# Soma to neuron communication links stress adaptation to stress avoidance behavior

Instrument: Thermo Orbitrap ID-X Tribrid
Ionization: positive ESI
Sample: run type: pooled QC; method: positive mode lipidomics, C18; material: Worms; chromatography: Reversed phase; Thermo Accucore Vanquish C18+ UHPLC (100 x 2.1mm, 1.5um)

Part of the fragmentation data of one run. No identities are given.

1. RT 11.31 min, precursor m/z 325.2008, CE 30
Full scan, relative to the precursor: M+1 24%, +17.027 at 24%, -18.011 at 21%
mz,intensity
51.382,90
81.417,89
123.419,100
171.251,87
208.825,94
225.775,90
226.669,88
239.900,87

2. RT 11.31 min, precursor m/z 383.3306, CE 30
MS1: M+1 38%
mz,intensity
53.049,20
59.969,19
167.968,21
183.874,25
383.328,100

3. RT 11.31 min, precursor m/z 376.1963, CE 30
mz,intensity
92.855,93
95.369,100
119.782,92
260.583,91
330.874,87

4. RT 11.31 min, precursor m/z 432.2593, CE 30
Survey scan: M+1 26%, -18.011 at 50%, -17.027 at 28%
mz,intensity
63.183,89
74.169,100
92.812,85

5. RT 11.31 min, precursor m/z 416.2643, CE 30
mz,intensity
52.944,83
53.647,100
69.587,77
107.927,89
143.291,78
239.406,73
281.123,91

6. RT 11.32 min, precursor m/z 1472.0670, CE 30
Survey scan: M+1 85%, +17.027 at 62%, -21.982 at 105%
mz,intensity
184.073,100
245.877,15
253.785,16
414.251,20
554.660,18
688.069,16
851.047,17

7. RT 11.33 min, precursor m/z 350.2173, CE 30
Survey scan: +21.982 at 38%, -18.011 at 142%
mz,intensity
58.353,86
59.789,89
203.257,100
293.954,90

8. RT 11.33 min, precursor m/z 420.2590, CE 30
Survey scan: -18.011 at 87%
mz,intensity
50.388,90
100.094,100
170.479,90

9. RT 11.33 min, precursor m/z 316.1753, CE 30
mz,intensity
57.089,85
193.123,91
301.964,100

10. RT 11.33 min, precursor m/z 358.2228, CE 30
mz,intensity
55.945,86
60.873,82
64.208,100
98.574,90
104.292,78
112.817,90
119.433,88
138.458,90
186.081,95

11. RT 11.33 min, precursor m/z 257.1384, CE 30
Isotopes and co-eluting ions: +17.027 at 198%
mz,intensity
96.113,100

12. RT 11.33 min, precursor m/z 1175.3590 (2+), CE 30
mz,intensity
184.073,100
533.376,15
1614.009,18
